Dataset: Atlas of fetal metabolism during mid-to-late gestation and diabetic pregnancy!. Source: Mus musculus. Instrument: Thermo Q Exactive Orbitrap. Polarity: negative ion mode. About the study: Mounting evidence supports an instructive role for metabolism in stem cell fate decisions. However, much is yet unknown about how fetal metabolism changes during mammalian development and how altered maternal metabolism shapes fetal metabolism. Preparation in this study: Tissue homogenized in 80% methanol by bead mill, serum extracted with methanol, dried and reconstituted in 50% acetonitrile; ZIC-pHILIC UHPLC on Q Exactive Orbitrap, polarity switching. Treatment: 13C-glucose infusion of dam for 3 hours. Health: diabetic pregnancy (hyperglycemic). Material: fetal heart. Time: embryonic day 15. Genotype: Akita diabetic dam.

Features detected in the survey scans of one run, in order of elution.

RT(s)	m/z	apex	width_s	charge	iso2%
546	400.989	1.9e5	13	-	-
546	379.007	1.6e5	13	-	-
546	297.955	1.6e5	13	-	-
546	248.077	1.0e5	16	-	-
546	194.996	9.5e4	20	-	-
546	182.955	8.1e4	105	-	-
546	400.041	6.5e4	16	-	-
546	246.073	5.4e4	16	-	-
546	302.064	5.4e4	23	-	-
546	204.051	4.1e4	13	-	-
546	232.021	3.8e4	20	-	-
546	270.029	3.7e4	63	-	-
546	217.046	3.4e4	13	-	-
546	167.009	3.2e4	19	-	-
546	275.935	3.1e4	13	-	-
546	281.952	1.6e4	16	-	-
549	307.007	2.2e5	17	-	-
549	357.947	2.0e5	13	-	-
549	103.002	1.9e5	20	-	-
549	322.044	1.5e5	20	-	-
549	182.009	1.4e5	30	-	-
549	138.019	1.1e5	23	-	-
549	299.014	6.9e4	14	-	-
549	105.018	6.8e4	72	-	-
549	314.880	6.6e4	64	-	-
549	341.088	6.3e4	17	-	-
549	364.065	5.8e4	13	-	-
549	167.001	4.6e4	13	-	-
549	489.993	4.5e4	23	-	-
549	175.946	2.0e4	71	-	-
553	140.916	1.7e5	20	-	-
553	396.000	1.6e5	17	-	-
553	433.942	1.5e5	14	-	-
553	531.918	1.4e5	13	-	-
553	455.924	1.3e5	14	-	-
553	182.996	1.1e5	23	-	-
553	238.894	1.0e5	17	-	-
553	236.902	9.9e4	33	-	-
553	220.883	9.3e4	17	-	-
553	96.971	7.1e4	23	-	-
553	414.011	6.8e4	10	-	-
553	352.890	6.2e4	30	-	-
553	117.008	5.9e4	17	-	-
553	196.894	5.8e4	50	-	-
553	553.901	5.7e4	10	-	-
553	318.860	4.0e4	13	-	-
553	336.871	3.9e4	17	-	-
553	555.864	3.9e4	13	-	-
553	210.007	3.6e4	17	-	-
553	256.910	2.4e4	23	-	-
553	117.054	1.5e4	410	-	-
556	298.046	1.4e5	23	-	-
556	493.999	1.3e5	17	-	-
556	96.957	1.2e5	17	-	-
556	196.950	1.2e5	23	-	-
556	396.022	7.8e4	17	-	-
556	294.927	7.4e4	20	-	-
556	122.906	7.2e4	20	-	-
556	261.038	6.6e4	17	-	-
556	360.009	5.4e4	30	-	-
556	629.896	5.3e4	13	-	-
556	96.994	5.1e4	20	-	-
556	158.924	4.9e4	23	-	-
556	651.878	4.8e4	13	-	-
556	610.165	4.2e4	20	-	-
556	583.070	3.7e4	17	-	-
556	418.005	3.3e4	20	-	-
556	412.869	3.1e4	30	-	-
556	515.981	3.0e4	13	-	-
556	394.846	2.9e4	30	-	-
556	274.939	2.5e4	13	-	-
556	178.939	2.2e4	27	-	-
556	346.092	2.0e4	23	-	-
560	132.993	2.2e5	17	-	-
560	512.822	1.9e5	23	-	-
560	275.022	1.7e5	17	1	-
560	133.035	1.6e5	17	1	21
560	96.979	1.1e5	20	-	-
560	510.859	1.1e5	27	-	-
560	238.976	1.0e5	17	-	-
560	96.958	9.8e4	27	-	-
560	133.000	9.8e4	17	-	-
560	414.845	9.8e4	27	-	-
560	610.799	8.0e4	17	-	-
560	200.986	7.6e4	23	-	-
560	96.972	7.4e4	33	-	-
560	133.025	7.4e4	17	-	-
560	591.976	7.3e4	20	-	-
560	504.011	6.7e4	27	-	-
560	432.856	5.4e4	23	-	-
560	72.992	4.5e4	23	-	-
560	96.955	4.5e4	20	-	-
560	534.803	4.5e4	23	-	-
560	488.876	4.3e4	17	-	-
560	608.835	4.0e4	20	-	-
560	738.984	3.9e4	17	-	-
560	96.981	3.9e4	27	-	-
560	194.974	3.7e4	23	-	-
560	182.930	3.7e4	64	-	-
560	96.973	2.4e4	27	-	-
560	200.003	1.8e4	429	-	-
563	454.976	2.0e5	23	1	-
563	132.973	1.7e5	20	1	-
563	133.020	1.6e5	17	-	-
563	266.967	1.6e5	20	-	-
563	133.006	1.1e5	23	-	-
563	133.033	1.0e5	27	-	-
563	252.973	1.0e5	23	-	-
563	198.917	9.2e4	40	-	-
563	133.004	7.9e4	13	-	-
563	133.003	7.2e4	13	-	-
563	133.021	7.0e4	20	-	-
563	363.019	7.0e4	23	-	-
563	480.981	6.4e4	23	-	-
563	393.044	6.2e4	20	-	-
563	203.067	5.9e4	20	-	-
563	543.029	5.5e4	20	-	-
563	532.841	5.5e4	27	-	-
563	272.947	5.4e4	27	-	-
563	295.024	3.8e4	53	-	-
563	601.987	3.8e4	23	-	-
563	308.992	3.7e4	13	-	-
563	192.050	3.6e4	13	-	-
563	630.817	3.5e4	20	-	-
563	552.952	3.3e4	20	-	-
563	641.006	3.1e4	13	-	-
563	632.781	3.0e4	23	-	-
563	624.801	2.7e4	17	-	-
563	458.852	2.7e4	20	-	-
563	526.824	2.6e4	17	-	-
563	293.135	2.1e4	20	-	-
566	132.972	1.8e5	13	1	-
566	265.042	1.7e5	27	-	-
566	484.986	1.3e5	16	-	-
566	262.032	1.2e5	30	-	-
566	476.958	7.1e4	20	-	-
566	549.062	6.3e4	16	-	-
566	308.098	5.7e4	16	-	-
566	560.139	5.6e4	20	-	-
566	604.946	5.6e4	16	-	-
566	574.935	5.2e4	23	-	-
566	350.949	4.8e4	17	-	-
566	454.838	4.1e4	30	-	-
566	96.943	4.1e4	30	-	-
566	132.990	4.1e4	23	-	-
566	423.054	3.8e4	16	-	-
566	154.995	3.4e4	27	-	-
566	308.968	3.4e4	23	-	-
566	330.879	3.3e4	27	-	-
566	519.051	3.2e4	20	-	-
566	364.944	3.2e4	17	-	-
566	428.846	2.9e4	30	-	-
566	198.004	2.6e4	16	-	-
566	406.075	2.3e4	13	-	-
566	576.898	2.3e4	17	-	-
566	672.911	2.0e4	13	-	-
566	356.015	1.8e4	23	-	-
566	496.932	1.7e4	20	-	-
566	378.886	1.7e4	20	-	-
569	292.043	1.8e5	20	-	-
569	293.046	9.0e4	20	1	-
569	390.020	7.1e4	16	-	-
569	336.887	6.9e4	40	-	-
569	335.157	6.7e4	17	-	-
569	506.968	6.0e4	13	-	-
569	434.864	5.5e4	33	-	-
569	406.033	5.4e4	40	-	-
569	232.893	4.8e4	40	-	-
569	330.870	4.7e4	33	-	-
569	391.025	4.5e4	27	-	-
569	356.861	4.5e4	30	-	-
569	377.012	4.4e4	17	-	-
569	146.008	4.3e4	17	-	-
569	190.951	4.1e4	17	-	-
569	232.902	3.5e4	37	-	-
569	316.954	3.1e4	30	-	-
569	236.987	3.0e4	26	-	-
569	428.016	2.2e4	61	-	-
569	525.992	2.0e4	13	-	-
569	142.086	1.8e4	27	-	-
569	228.204	1.6e4	33	-	-
573	84.008	2.2e5	533	-	-
573	308.057	1.8e5	74	-	-
573	319.043	1.5e5	33	1	-
573	307.151	1.1e5	23	-	-
573	182.988	8.0e4	46	-	-
573	258.038	6.2e4	33	-	-
573	535.036	5.4e4	20	-	-
573	417.020	5.3e4	30	-	-
573	665.214	5.1e4	26	-	-
573	408.991	5.0e4	20	-	-
573	349.022	3.5e4	13	-	-
573	220.899	3.4e4	54	-	-
573	184.933	3.2e4	200	-	-
573	446.976	2.6e4	23	-	-
576	411.995	1.2e5	27	-	-
576	304.991	1.2e5	20	-	-
576	242.034	6.1e4	23	-	-
576	497.054	5.2e4	20	-	-
576	423.022	4.8e4	17	-	-
